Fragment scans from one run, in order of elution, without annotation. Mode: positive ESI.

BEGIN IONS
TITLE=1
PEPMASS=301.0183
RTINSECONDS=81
266.9541 6
263.9073 13
261.9093 6
249.9399 4
248.9435 13
230.9346 19
223.0589 10
222.0649 5
221.0632 52
219.0466 5
212.9223 7
206.0318 6
204.0350 13
194.9085 5
187.0951 8
186.0939 100
185.0854 48
170.0734 4
169.0678 6
108.0719 19
107.0638 11
END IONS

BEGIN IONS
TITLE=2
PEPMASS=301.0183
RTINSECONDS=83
266.9532 11
263.9059 7
261.9110 5
249.9408 5
248.9440 17
230.9340 11
223.0576 17
222.0646 6
221.0618 58
219.0436 6
212.9227 9
204.0361 13
187.0983 9
186.0938 100
185.0863 37
170.0762 4
169.0672 5
108.0730 19
107.0657 11
END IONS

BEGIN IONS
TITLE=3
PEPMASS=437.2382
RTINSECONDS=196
437.2382 100
398.8805 4
397.8797 3
396.8803 7
386.8969 5
379.8765 4
378.8721 17
369.8892 3
368.8845 14
360.8600 5
336.9200 5
332.8660 4
246.0319 8
228.0204 8
174.0462 4
END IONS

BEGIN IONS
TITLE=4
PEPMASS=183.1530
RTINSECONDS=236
176.9851 11
175.9886 4
174.9893 32
158.9753 8
156.9768 10
142.9892 8
140.9633 5
138.9676 7
133.9870 6
113.9701 6
97.9719 10
72.0857 100
END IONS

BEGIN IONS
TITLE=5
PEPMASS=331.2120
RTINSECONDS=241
331.2114 100
329.1976 13
282.9285 5
END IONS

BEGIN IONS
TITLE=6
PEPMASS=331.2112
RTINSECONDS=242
331.2121 100
329.1966 12
269.9258 3
END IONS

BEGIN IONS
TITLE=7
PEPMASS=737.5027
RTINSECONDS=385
737.5027 100
737.3563 2
END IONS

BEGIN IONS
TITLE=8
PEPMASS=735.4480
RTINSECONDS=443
735.4522 100
735.3799 4
END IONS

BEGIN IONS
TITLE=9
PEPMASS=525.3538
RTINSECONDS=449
525.3520 100
522.5991 8
327.2010 12
184.0771 5
177.1174 4
133.0895 18
89.0631 11
END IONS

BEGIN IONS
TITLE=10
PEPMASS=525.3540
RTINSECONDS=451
525.3545 100
522.6052 6
327.2071 9
177.1158 9
133.0896 19
89.0647 10
END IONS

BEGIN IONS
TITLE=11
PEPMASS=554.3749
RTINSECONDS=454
554.3744 100
551.6339 4
117.0974 3
END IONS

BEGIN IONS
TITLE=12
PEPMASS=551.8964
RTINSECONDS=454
175.1343 71
117.0966 100
END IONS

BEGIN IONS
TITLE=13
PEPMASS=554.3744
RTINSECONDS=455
554.3736 100
551.6404 3
354.0779 3
327.1991 4
177.1171 3
133.0900 4
END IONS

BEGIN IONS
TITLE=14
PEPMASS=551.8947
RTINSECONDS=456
313.2010 67
133.0893 100
73.0337 82
END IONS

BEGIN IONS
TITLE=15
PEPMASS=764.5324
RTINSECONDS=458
764.5281 100
738.5132 5
737.4984 12
621.4213 7
583.3963 4
564.3800 5
563.3768 6
554.3659 5
525.8511 6
525.3552 6
505.3386 6
496.8417 9
496.3274 7
467.8128 7
467.3087 13
447.2951 8
438.2882 13
409.2677 10
380.2480 12
233.1775 9
215.1480 8
186.1283 8
175.1349 10
157.1267 7
157.1065 6
117.0950 13
115.0776 4
99.0869 6
END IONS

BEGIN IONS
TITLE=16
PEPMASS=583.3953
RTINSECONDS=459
583.3953 100
447.2942 1
371.2489 1
331.2154 2
175.1364 2
133.0888 2
117.0955 2
END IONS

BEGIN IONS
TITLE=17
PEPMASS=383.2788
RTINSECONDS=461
383.2790 100
383.2223 5
END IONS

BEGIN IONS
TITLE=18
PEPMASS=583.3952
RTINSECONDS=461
583.3946 100
117.0933 3
89.0635 2
END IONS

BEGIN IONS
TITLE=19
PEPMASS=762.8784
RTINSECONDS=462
759.8513 36
737.5025 100
679.4576 71
621.4215 69
612.4147 36
583.8945 44
564.3759 39
563.3740 41
554.3754 68
525.3494 70
505.3386 48
496.3332 92
467.8109 42
467.3080 90
447.2935 82
438.7902 75
438.2892 87
409.2686 68
389.2537 67
380.2470 88
233.1780 73
215.1490 55
186.1279 47
175.1357 99
157.1258 71
117.0946 75
115.0784 44
108.0900 52
END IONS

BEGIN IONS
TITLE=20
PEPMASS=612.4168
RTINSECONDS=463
612.4166 100
563.3820 1
447.2922 1
313.2035 2
175.1361 2
117.0948 4
115.0810 1
END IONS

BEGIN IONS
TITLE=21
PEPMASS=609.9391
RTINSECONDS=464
606.9045 42
606.3952 43
563.3707 27
233.1822 31
175.1359 64
133.0904 36
117.0959 100
END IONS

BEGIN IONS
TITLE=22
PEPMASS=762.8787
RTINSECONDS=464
738.5027 43
737.4988 78
679.4595 61
621.4202 63
583.3965 36
563.3766 64
554.3732 44
525.8523 38
525.3596 64
505.3402 62
496.8320 35
496.3312 41
467.3109 100
447.2939 67
438.2915 82
409.7749 46
409.2691 68
389.2525 60
380.7508 32
380.2461 43
313.2037 36
233.1774 44
186.1271 54
175.1376 67
157.1245 47
117.0949 85
108.0891 43
87.0478 33
END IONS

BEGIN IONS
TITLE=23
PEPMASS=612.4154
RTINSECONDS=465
612.4166 100
447.2986 2
389.2563 1
354.0854 1
331.2143 1
233.1744 1
175.1369 2
133.0883 3
117.0930 3
87.0462 1
END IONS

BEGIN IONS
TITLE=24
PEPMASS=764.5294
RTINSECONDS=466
764.5285 100
737.5031 11
679.4593 10
621.4205 10
612.4198 7
583.3969 7
563.3809 8
554.3745 8
525.8546 7
525.3585 9
505.3361 10
496.8338 7
496.3331 13
467.8125 9
467.3108 18
447.2926 14
438.7916 8
438.2920 12
409.2715 11
389.2529 11
380.2448 8
371.2444 7
233.1791 7
215.1519 6
175.1373 12
117.0951 13
115.0792 7
99.0851 7
END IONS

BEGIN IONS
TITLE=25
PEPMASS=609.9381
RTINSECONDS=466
607.8901 44
607.4301 43
607.3893 73
606.4001 32
447.2966 32
233.1774 36
184.8922 29
175.1387 78
117.0948 100
115.0800 43
END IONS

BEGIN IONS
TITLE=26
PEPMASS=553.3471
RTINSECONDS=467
553.3475 100
551.6277 9
551.3658 6
550.6259 20
531.3475 7
530.3442 8
371.1052 4
359.0295 3
357.0661 5
356.0712 11
355.0728 31
300.0650 8
299.0634 28
287.0082 3
286.0137 3
285.0094 17
281.0539 3
267.0026 4
225.0464 14
224.0660 3
223.0671 27
88.0535 3
87.0471 11
73.0522 4
END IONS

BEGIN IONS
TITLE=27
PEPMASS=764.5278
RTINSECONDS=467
764.5273 100
737.5021 9
679.4626 9
621.4227 7
612.4191 7
583.8951 7
563.3769 9
554.8744 5
554.3777 7
525.3505 9
505.3366 13
496.8357 6
496.3337 16
467.8133 5
467.3099 14
447.2924 11
438.7934 6
438.2901 13
409.7686 8
409.2673 11
389.2525 9
380.2491 8
233.1762 7
186.1277 6
175.1361 12
157.1253 7
117.0945 14
99.0837 6
END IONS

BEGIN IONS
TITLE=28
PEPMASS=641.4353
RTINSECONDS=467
641.4352 100
639.4201 1
638.6801 1
638.4350 1
638.1729 2
637.9277 3
637.7017 1
563.3655 1
505.3317 1
435.2884 1
429.2841 2
389.2495 1
371.2403 1
331.2079 1
313.1974 1
301.2075 1
291.2224 1
255.1586 1
233.1782 2
186.1298 1
184.8902 1
175.1373 3
117.0947 3
115.0803 1
81.0345 1
END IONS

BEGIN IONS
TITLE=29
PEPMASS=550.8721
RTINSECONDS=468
549.3684 20
548.3765 45
547.3785 50
530.8456 31
530.3503 41
355.0714 100
327.2023 18
299.0605 62
285.0070 24
281.0520 18
225.0468 33
223.0664 97
133.0887 16
117.0949 21
87.0493 43
END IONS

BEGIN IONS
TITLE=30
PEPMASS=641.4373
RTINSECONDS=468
641.4363 100
639.4211 2
638.1838 1
637.9380 2
637.6863 1
621.4138 1
563.3748 1
547.3595 1
505.3336 1
460.8029 1
447.2915 2
431.2906 1
389.2523 1
371.2422 1
314.1939 1
313.2049 1
291.2190 1
255.1617 1
233.1774 1
215.1484 1
205.1082 1
175.1367 3
117.0947 5
115.0778 1
87.0487 1
81.0348 1
END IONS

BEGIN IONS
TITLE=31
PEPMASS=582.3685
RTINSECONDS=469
582.3675 100
579.3878 1
560.3622 2
559.8756 5
559.3635 6
530.3543 1
475.2914 1
417.2450 1
341.1929 2
261.1713 2
203.1319 3
115.0795 1
87.0485 15
END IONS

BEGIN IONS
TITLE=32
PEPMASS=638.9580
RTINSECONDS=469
637.4322 100
637.1873 42
636.9363 35
636.4157 13
635.4329 40
612.4130 19
563.3787 12
554.8700 15
554.3737 12
547.3611 11
506.3427 12
505.3351 17
467.3100 11
447.2946 32
438.2949 11
409.2617 19
389.2538 20
331.2180 13
233.1748 20
186.1286 12
175.1364 46
157.1040 11
117.0947 57
115.0797 16
108.0891 11
99.0832 14
END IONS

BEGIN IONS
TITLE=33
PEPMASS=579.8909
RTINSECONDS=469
577.8695 8
577.3823 45
577.3170 8
576.8887 15
576.4172 35
560.8768 8
560.3615 13
559.8641 36
559.3629 54
530.3343 8
457.2900 9
417.2461 16
203.1286 11
145.0893 8
117.0941 14
115.0794 7
99.0835 8
87.0483 100
END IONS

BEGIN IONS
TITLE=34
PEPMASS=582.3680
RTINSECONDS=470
582.3682 100
560.8688 1
560.3636 1
559.8685 5
559.3662 9
533.3289 2
530.3376 1
417.2520 1
341.1955 2
255.1609 1
87.0481 10
END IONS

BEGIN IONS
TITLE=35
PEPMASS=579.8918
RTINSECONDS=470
577.8777 15
577.3883 75
577.3301 14
576.8780 23
576.4178 93
576.3598 15
559.8622 50
559.3658 100
341.1960 14
175.1368 29
145.0891 16
117.0956 20
87.0486 95
END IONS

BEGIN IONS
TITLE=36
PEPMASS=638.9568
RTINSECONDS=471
637.4351 100
637.1891 48
636.9294 13
635.9137 16
635.4268 25
621.4301 9
583.3993 11
563.3727 10
555.3725 13
525.3625 9
487.3245 12
467.3178 9
447.2915 9
438.2856 12
409.2707 9
408.2592 8
403.2527 8
389.2513 23
351.2217 8
313.2052 9
233.1773 12
175.1372 22
133.0883 11
117.0952 38
87.0484 12
END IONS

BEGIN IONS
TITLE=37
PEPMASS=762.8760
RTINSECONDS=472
738.5013 36
737.5028 90
680.4638 33
679.4603 74
621.4196 74
583.3957 44
563.3769 56
554.8724 39
554.3716 62
525.8561 42
525.3489 76
505.3381 82
496.3314 78
467.8127 45
467.3114 99
447.2935 79
438.7927 41
438.2888 100
409.7711 36
409.2694 86
389.2513 65
380.2480 49
331.2139 39
313.2011 33
233.1772 65
175.1358 66
157.1260 47
117.0943 81
END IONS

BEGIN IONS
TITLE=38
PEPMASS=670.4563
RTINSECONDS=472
670.4575 100
622.4135 1
621.4195 2
583.8780 1
563.3829 1
555.3674 1
554.3718 1
505.3310 1
467.8071 1
467.3120 2
447.2964 2
429.2842 1
424.7802 1
389.2533 1
371.2426 1
366.2362 1
313.1998 2
255.1594 1
244.1699 1
233.1756 3
215.1497 1
186.1308 2
175.1377 4
157.1264 2
117.0937 4
115.0787 2
108.0903 1
END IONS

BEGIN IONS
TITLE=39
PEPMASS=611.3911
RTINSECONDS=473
611.3906 100
589.8928 1
589.3942 2
588.8898 6
588.3879 9
559.8646 1
559.3555 1
533.3363 1
476.3059 1
475.2896 1
417.2415 1
399.2395 1
359.2033 1
355.0727 1
341.1963 1
203.1296 1
145.0912 1
133.0901 1
117.0956 2
115.0797 1
87.0484 12
END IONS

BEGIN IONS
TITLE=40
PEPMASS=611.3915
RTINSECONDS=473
611.3912 100
591.3772 2
589.3962 2
588.8883 5
588.3856 7
533.3300 1
475.2833 1
457.2765 1
417.2452 2
409.2700 1
359.2067 1
355.0724 2
285.0121 1
261.1701 1
203.1324 2
200.1284 1
177.1147 1
145.0900 1
117.0959 1
115.0802 1
88.0522 1
87.0480 14
81.0345 1
END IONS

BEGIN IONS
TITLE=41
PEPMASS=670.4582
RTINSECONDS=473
670.4586 100
621.4145 1
583.3862 1
564.3807 1
563.3754 1
554.3828 1
545.3715 1
525.8538 1
467.3134 2
447.2897 2
446.2861 1
438.2931 1
429.2900 1
389.2552 2
371.2381 2
233.1774 2
215.1496 1
186.1293 2
175.1360 4
117.0946 6
99.0837 1
87.0483 1
END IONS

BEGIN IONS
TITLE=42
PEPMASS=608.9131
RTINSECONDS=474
607.4050 13
606.9030 8
606.3876 19
605.9055 13
605.4120 22
591.3773 8
589.8837 9
588.8848 35
588.3884 71
559.8846 11
559.3657 10
475.2841 10
417.2532 8
371.1011 11
359.2028 8
359.0326 15
357.0682 9
356.0742 18
355.0700 35
285.0130 12
223.0700 11
203.1323 17
175.1356 9
167.0551 7
145.0867 9
117.0948 16
88.0516 9
87.0481 100
END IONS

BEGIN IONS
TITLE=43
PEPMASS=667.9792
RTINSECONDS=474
666.4368 11
665.9376 13
665.4320 22
664.9405 35
664.4470 30
621.4268 16
563.3749 16
541.3450 12
519.3394 11
496.3331 13
487.3346 12
447.2955 18
431.2847 12
429.2838 15
409.2656 15
389.2554 28
331.2115 15
313.2098 14
233.1779 34
186.1267 14
176.1405 12
175.1367 66
157.1268 25
133.0909 14
117.0967 100
115.0793 39
87.0499 12
81.0346 15
END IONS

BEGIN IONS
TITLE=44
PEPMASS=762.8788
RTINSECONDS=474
737.4999 81
679.4589 82
621.4175 85
612.4145 35
583.3931 34
563.3796 69
554.8767 30
554.3736 52
525.3550 82
505.3366 67
496.8341 51
496.3304 88
467.8120 39
467.3091 100
447.2960 99
438.7908 49
438.2902 91
409.2703 61
389.2521 62
380.2492 56
371.2458 36
313.1988 31
233.1776 40
186.1280 46
175.1375 60
157.1256 39
117.0943 84
99.0848 38
END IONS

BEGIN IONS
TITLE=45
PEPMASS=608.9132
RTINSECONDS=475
607.3879 24
606.8969 34
606.3972 30
605.9022 20
605.4017 31
589.3932 15
588.8909 43
588.3891 62
475.2882 14
355.0714 50
299.0612 18
285.0105 21
223.0658 18
203.1286 14
200.1239 15
117.0953 16
87.0488 100
END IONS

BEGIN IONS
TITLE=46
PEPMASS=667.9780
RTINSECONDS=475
666.4240 56
665.4317 82
664.9277 32
664.4449 73
621.4016 35
612.4073 32
599.3892 43
563.3814 49
562.3755 32
535.3426 47
475.3001 30
467.3116 34
447.2984 45
431.2863 38
409.2716 43
389.2538 54
388.2402 46
381.2432 41
371.2455 50
313.2043 73
233.1782 92
186.1256 31
175.1344 96
157.1248 40
137.1115 37
117.0951 100
115.0803 98
87.0498 35
END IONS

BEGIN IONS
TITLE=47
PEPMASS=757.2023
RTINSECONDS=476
754.7559 35
737.5032 65
679.4586 61
621.4219 74
583.3949 36
563.3780 77
554.3732 44
525.3549 65
505.3353 84
496.8332 38
496.3306 81
467.8138 36
467.3100 91
447.2953 91
438.7931 33
438.2933 67
409.2710 67
389.2542 61
380.2486 72
331.2131 30
233.1780 41
215.1495 39
186.1280 48
175.1363 88
157.1257 51
117.0947 100
99.0846 41
87.0483 31
END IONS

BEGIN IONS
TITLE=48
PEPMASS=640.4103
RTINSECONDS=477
640.4108 100
638.4424 3
638.1810 3
637.9330 6
637.6813 10
637.4315 7
637.1907 3
636.9393 3
618.4144 2
617.9069 4
617.4081 6
555.3734 1
533.3301 1
475.2878 1
460.8103 1
447.2940 1
438.7873 1
417.2481 1
341.1903 1
261.1736 1
255.1627 1
203.1305 2
175.1364 1
145.0885 2
133.0915 1
88.0506 1
87.0483 10
81.0351 1
END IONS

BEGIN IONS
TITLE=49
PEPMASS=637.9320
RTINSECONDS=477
637.9327 41
636.4241 14
635.4292 21
635.1487 20
634.9192 17
634.4261 19
621.4136 9
618.4131 11
617.9090 38
617.4095 56
591.3846 11
554.3781 12
475.2983 10
467.3133 10
447.2968 9
429.2764 8
417.2509 12
319.2121 8
261.1715 17
233.1779 9
203.1316 9
175.1375 18
117.0957 22
115.0806 11
87.0485 100
END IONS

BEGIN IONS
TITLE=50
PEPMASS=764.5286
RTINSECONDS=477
764.5282 100
737.5049 7
679.4658 7
621.4153 7
612.4141 4
583.8969 5
583.3950 5
563.3790 6
554.8779 5
554.3749 8
525.8534 6
525.3528 6
505.3355 7
496.8356 8
496.3315 14
467.8136 6
467.3103 11
447.2946 9
438.7924 5
438.2902 13
409.7701 4
409.2701 10
389.2532 7
380.2486 7
186.1285 5
175.1364 6
157.1249 4
117.0948 8
END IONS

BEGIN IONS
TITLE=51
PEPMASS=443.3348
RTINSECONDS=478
443.3362 100
441.3554 14
441.3241 7
399.2361 4
END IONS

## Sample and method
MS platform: impact
Study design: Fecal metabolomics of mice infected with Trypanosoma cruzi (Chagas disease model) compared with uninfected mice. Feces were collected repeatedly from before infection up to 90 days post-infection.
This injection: method: LC-MS C18 positive ESI, maXis Impact; run type: blank
Accession: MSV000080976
